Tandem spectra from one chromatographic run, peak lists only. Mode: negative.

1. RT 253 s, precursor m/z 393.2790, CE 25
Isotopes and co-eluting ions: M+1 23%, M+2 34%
174.9554   48
188.9493   100
189.0082   94
217.9062   73
217.9271   46
256.9111   53
262.9388   66
325.1863   85

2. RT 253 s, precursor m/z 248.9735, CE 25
112.9849   100
136.9311   1
180.9120   14
180.9235   7
180.9721   3
198.9224   1
248.9739   73

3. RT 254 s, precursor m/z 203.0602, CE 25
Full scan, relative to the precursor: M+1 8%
99.9251   2
113.0058   1
114.9381   8
115.9204   2
118.9655   10
134.9766   1
156.9550   2
156.9987   7
157.0867   2
158.9974   4
160.8917   2
161.0129   100
162.0174   1
175.0653   3
184.9511   1
201.0437   2
203.0607   22

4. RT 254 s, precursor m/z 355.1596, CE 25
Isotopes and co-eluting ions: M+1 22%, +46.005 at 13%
99.9249   9
111.9558   3
112.9848   5
115.9196   7
116.9278   33
174.9558   4
190.9841   3
201.0246   3
206.1861   3
218.9497   12
218.9826   30
329.9121   3
355.1593   100

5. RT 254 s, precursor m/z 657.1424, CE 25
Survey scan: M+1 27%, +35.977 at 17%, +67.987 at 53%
78.0883   14
112.9850   26
112.9949   15
174.9558   86
213.7885   48
235.1548   15
242.9436   38
248.9609   23
385.1917   100
431.9543   15
453.1818   22

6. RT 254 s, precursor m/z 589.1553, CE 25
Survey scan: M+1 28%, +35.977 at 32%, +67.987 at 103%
112.9849   24
174.9559   62
180.9732   11
242.9446   12
248.9615   18
265.7260   6
312.1968   6
313.7333   7
316.8891   11
385.1925   100

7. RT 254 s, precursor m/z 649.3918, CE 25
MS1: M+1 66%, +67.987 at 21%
114.0374   21
130.1714   16
138.8938   15
182.0820   15
229.1351   31
255.1147   100
255.1400   16
571.4105   35

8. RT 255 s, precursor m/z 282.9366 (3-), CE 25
119.9809   10
136.2106   11
146.9606   100
152.9778   28
208.2426   11
214.9497   18
215.8699   15
227.4274   13
239.6137   11
271.5332   12
289.7709   11
400.7489   12
490.5196   12
532.1008   12
592.4172   12

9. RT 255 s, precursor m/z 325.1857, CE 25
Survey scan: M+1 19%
104.9532   6
126.9042   6
146.9604   5
182.9543   4
189.0077   22
325.1852   100

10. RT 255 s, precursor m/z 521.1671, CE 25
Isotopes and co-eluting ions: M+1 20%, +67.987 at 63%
112.9849   35
146.9609   6
174.9558   55
180.9734   11
187.8041   4
200.8430   4
242.9430   8
248.9022   7
248.9620   15
316.8901   6
364.9758   4
385.1920   100
479.8229   4
496.8340   4

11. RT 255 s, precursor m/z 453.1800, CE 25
112.9849   57
126.0953   3
146.9604   6
174.9559   37
180.9726   19
248.9027   12
248.9616   12
316.8510   3
316.8911   7
338.8815   5
385.1922   100

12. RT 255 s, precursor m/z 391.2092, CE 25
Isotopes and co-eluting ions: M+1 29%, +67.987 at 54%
112.9846   39
123.9988   10
174.9571   12
186.9283   9
213.7971   13
213.8182   18
254.9239   42
255.2341   27
322.9043   8
323.2207   41
347.1478   32
391.2092   100

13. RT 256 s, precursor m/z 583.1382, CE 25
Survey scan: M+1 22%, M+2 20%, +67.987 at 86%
126.9135   8
174.9559   100
204.8891   10
242.9445   39
301.9057   13
304.9149   23
385.1926   19
416.4913   8
515.1506   47
517.3983   9

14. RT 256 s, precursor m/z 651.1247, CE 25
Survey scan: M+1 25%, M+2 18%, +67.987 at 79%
123.0121   11
174.9561   57
217.9203   16
228.2138   12
237.8127   11
242.9437   17
255.1161   15
256.1191   14
304.9156   24
385.1920   26
395.1833   51
515.1520   100

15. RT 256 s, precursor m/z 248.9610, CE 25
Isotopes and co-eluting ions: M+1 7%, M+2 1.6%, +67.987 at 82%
112.9849   100
180.9120   12
180.9235   7
180.9725   3

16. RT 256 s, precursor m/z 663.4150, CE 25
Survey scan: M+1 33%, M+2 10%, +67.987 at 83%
85.0807   3
112.9850   10
174.1424   4
215.0378   5
215.0568   4
323.2221   6
385.1922   89
453.2881   4
590.4735   4
595.4280   100

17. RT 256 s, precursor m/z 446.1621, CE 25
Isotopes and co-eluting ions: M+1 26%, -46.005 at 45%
103.9198   19
124.8364   12
174.9558   100
215.9256   13
227.7654   13
236.1401   14
239.1856   13
242.9448   39
310.8719   19
313.1856   15
337.7297   13
357.1757   29
401.1653   43
419.4359   15
446.1606   20

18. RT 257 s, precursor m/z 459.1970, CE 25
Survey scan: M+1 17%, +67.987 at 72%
95.9951   10
112.9849   86
174.9552   11
180.9121   11
254.9202   11
255.2344   39
265.9542   9
306.9822   10
323.2217   100
326.0049   11
391.1502   14
425.6919   12

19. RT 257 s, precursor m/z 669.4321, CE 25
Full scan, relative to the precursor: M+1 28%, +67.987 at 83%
112.9848   22
211.9777   5
255.2337   39
301.9492   10
323.2214   100
533.4586   18
635.7701   6

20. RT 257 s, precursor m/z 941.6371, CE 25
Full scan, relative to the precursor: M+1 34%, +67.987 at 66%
92.9508   5
112.9857   6
173.9146   5
256.1118   6
292.0214   6
323.2232   6
385.1941   30
392.9203   6
595.4274   100
805.6589   23

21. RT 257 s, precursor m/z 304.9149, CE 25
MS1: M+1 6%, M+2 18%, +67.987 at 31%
146.9607   18
174.9559   100
304.9158   4

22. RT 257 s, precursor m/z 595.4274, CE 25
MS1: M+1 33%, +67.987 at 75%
79.8959   1
93.1182   1
112.9849   4
196.8963   1
214.1331   4
229.1343   1
255.2334   3
323.2223   2
468.4847   1
595.4276   100

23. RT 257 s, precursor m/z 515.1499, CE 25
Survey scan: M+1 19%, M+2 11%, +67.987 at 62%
146.9610   5
163.8589   2
174.9559   100
242.9444   19
301.9038   4
310.9297   3
385.1918   53
515.1495   37

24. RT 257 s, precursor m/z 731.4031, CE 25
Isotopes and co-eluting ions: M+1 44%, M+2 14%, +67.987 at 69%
112.9848   6
169.1501   4
174.9559   11
180.9715   4
210.0525   4
216.2296   9
385.1919   100
453.1797   6
453.9999   5
595.4269   67

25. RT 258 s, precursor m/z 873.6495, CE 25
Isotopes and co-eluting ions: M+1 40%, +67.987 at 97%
112.9849   10
220.9190   6
249.9840   6
323.2204   7
584.9351   6
595.4272   100
617.4897   8
805.6633   41

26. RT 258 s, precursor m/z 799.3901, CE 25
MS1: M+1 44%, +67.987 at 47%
174.9557   17
301.9036   14
320.3845   9
385.1918   100
414.8369   7
595.4281   47

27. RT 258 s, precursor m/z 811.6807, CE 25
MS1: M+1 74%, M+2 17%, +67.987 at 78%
168.0832   7
172.2017   8
214.0499   13
214.0732   14
255.2344   72
322.7230   7
348.0389   7
533.4570   100
811.6831   29

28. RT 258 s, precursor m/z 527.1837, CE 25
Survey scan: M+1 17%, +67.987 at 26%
104.9476   11
112.9847   100
171.1706   10
222.0283   12
248.9088   10
255.2342   18
323.2206   61
459.1434   38

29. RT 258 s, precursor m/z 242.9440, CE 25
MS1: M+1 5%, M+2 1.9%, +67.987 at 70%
146.9607   26
148.9564   1
174.9558   100

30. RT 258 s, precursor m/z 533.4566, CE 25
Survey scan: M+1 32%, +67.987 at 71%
174.9562   2
229.0510   1
255.2336   100
533.4569   50

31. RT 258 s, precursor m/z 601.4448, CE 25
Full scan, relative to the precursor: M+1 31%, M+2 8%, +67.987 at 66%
132.1156   6
143.9345   6
255.2335   64
301.9479   10
323.2221   100
404.1757   7
533.4566   42

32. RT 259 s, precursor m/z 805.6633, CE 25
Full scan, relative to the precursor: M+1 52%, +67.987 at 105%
112.9849   9
141.1852   4
255.2335   6
323.2224   12
459.1396   5
805.6636   100

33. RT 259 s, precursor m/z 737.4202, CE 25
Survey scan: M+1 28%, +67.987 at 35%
112.9850   60
205.9324   11
255.2333   25
292.7479   11
301.9462   12
323.2219   100
458.1705   12
459.1419   30
533.4594   17
566.9420   11
715.6981   12
726.4123   14

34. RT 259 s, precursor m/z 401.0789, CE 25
86.0516   15
112.9848   98
174.9572   20
180.9729   19
204.8138   14
248.9036   19
255.2347   23
264.9360   15
313.0989   40
313.1843   76
331.1103   100
333.0033   26
357.0926   81
357.1747   71

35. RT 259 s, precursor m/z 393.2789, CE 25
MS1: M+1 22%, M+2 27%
101.9248   70
180.1037   64
217.2075   63
267.9913   58
325.1885   100

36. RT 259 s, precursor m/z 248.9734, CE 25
112.9849   100
180.9118   10
180.9231   8
180.9729   3
248.9739   72

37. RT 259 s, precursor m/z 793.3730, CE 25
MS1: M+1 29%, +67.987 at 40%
117.8899   16
151.1798   18
174.9567   33
301.8484   19
301.9053   47
329.2307   17
385.1928   63
421.0578   22
515.1534   44
725.3826   100

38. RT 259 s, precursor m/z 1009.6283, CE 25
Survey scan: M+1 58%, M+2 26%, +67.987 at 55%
216.0638   16
252.2162   12
263.7923   12
313.3159   12
385.1922   75
595.4264   100
733.6094   13
805.6677   16

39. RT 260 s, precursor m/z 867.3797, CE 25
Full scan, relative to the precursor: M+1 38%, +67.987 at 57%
153.1373   18
174.9558   27
214.9974   30
242.8679   15
301.9082   16
385.1907   100
595.4289   29
804.3282   17

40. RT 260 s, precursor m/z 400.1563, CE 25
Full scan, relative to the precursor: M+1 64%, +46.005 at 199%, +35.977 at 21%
99.9250   62
106.9940   31
112.9847   45
115.9204   70
212.1934   33
263.9389   41
301.9478   78
355.1597   100

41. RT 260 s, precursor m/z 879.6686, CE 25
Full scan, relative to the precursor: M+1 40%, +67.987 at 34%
105.9094   13
255.2343   71
304.0821   13
323.2209   100
533.4550   92
580.0963   15

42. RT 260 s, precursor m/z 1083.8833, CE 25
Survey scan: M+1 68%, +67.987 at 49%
301.9503   13
323.2220   19
424.3570   10
473.7175   11
805.6625   100
977.2738   11

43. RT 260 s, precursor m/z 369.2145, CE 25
164.9269   100
174.9555   39
227.0003   6
232.9155   26
341.2198   43
369.2140   75

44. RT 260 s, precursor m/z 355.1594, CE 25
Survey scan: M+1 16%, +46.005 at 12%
99.9250   10
115.9198   6
116.9277   27
218.9513   2
218.9822   11
311.1706   2
343.1594   5
355.1594   100

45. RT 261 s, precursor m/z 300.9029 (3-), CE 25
121.1808   3
164.9270   100
174.9554   16
186.9384   14
214.5923   8
216.9190   3
231.8044   3
232.9173   13
254.9265   12
255.2331   34
439.1374   4
776.8687   3

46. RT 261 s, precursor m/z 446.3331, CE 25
103.9197   11
168.1972   4
174.9560   60
185.8699   4
215.2652   9
242.9437   29
259.1937   4
301.9432   6
310.8728   5
313.1827   4
357.1753   15
401.1678   14
412.4158   4
446.3320   100

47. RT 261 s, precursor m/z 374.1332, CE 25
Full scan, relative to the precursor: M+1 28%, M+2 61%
102.9564   50
135.1349   23
174.9560   39
175.9602   27
201.0594   18
224.8167   20
267.8816   20
305.9243   20
338.1586   44
374.1333   100

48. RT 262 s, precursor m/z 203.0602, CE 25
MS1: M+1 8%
105.0768   1
114.9379   7
115.9206   2
118.9655   8
146.9614   2
156.9547   1
156.9988   5
157.0872   1
158.9976   6
160.8916   1
161.0129   100
175.0656   2
184.9493   2
189.0091   1
201.0449   2
203.0604   23

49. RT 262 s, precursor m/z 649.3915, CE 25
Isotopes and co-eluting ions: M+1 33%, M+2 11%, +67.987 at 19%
114.0376   27
155.0816   16
158.0280   19
174.0563   18
192.0675   11
211.1226   11
229.1353   38
255.1145   100
273.1259   13
364.3311   12
571.4146   38
589.4130   15
601.0403   13

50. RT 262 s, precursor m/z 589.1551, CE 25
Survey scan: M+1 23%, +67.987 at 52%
94.9467   7
112.9847   29
174.9559   86
180.9736   10
242.9440   17
248.9619   18
316.8872   14
364.3359   10
385.0981   10
385.1923   100
453.1813   14

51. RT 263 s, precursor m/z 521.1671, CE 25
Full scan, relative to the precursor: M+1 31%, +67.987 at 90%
112.9850   51
174.9562   61
180.9731   15
248.8997   7
248.9615   22
301.9482   5
316.8893   19
338.8825   11
385.1917   100

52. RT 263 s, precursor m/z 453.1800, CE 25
112.9848   85
174.9558   32
180.9724   20
205.8597   4
215.0753   5
248.9012   17
248.9614   27
316.8928   12
338.8810   6
357.2018   4
385.1923   100

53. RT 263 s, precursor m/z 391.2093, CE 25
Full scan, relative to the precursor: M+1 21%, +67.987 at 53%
102.9557   13
112.9850   20
174.9558   18
186.9294   6
214.1627   18
254.9226   34
255.2330   15
258.8827   7
323.2222   15
347.1469   25
391.2096   100

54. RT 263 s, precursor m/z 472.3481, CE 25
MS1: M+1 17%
85.0964   4
94.3211   4
106.4591   4
108.5601   4
242.5985   4
289.5049   6
339.7092   4
472.3486   100

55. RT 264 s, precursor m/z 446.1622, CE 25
153.9140   7
174.9559   100
201.7674   9
216.1690   16
242.9438   37
357.1748   17
383.8581   8
401.1640   18
425.9484   8

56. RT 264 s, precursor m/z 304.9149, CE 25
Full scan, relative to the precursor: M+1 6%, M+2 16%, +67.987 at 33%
146.9607   16
174.9558   100
248.9244   1
276.9203   1
304.9147   3

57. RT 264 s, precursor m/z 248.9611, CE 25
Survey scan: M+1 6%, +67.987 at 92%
112.9849   100
180.9116   10
180.9227   8
180.9727   3

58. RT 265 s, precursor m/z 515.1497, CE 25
79.9697   3
86.0351   3
146.9613   4
174.9560   100
228.2693   3
242.9434   49
268.8403   2
310.8712   6
310.9330   8
385.1913   15
515.1552   15

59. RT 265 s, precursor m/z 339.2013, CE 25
114.9381   6
202.9670   6
203.0034   6
216.1621   11
270.8899   7
288.9031   17
322.8011   7
339.2012   100

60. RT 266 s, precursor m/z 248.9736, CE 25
112.9849   100
136.9317   2
180.9119   11
180.9230   9
180.9730   3
198.9233   1
248.9739   89

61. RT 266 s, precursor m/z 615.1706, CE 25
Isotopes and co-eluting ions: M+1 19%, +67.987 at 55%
174.9559   88
217.0020   10
242.9438   12
301.9096   11
342.8905   10
410.8775   13
411.2079   100
579.8894   10

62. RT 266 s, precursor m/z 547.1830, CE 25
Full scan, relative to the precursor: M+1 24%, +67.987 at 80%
86.8786   6
158.0110   5
174.9555   58
206.9167   6
214.9752   6
214.9956   12
274.9058   16
342.8909   12
411.2079   100
427.7017   7

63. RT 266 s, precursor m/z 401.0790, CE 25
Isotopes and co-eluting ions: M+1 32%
79.1124   12
112.9849   100
180.9725   29
205.9983   13
248.9098   21
264.9410   26
265.9535   13
313.1018   25
331.1083   74
357.0888   50
357.3447   13
380.1620   13

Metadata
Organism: Homo sapiens
Acquired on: ABI Sciex 6600 TripleTOF
Run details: strain: PLC/PRF/5 (PLC) hepatocellular carcinoma cell line; genotype: circLARP2 knockout; material: Cultured cells; chromatography: HILIC; ACQUITY UPLC BEH Amide (100 x 2.1mm,1.7um)
Dataset: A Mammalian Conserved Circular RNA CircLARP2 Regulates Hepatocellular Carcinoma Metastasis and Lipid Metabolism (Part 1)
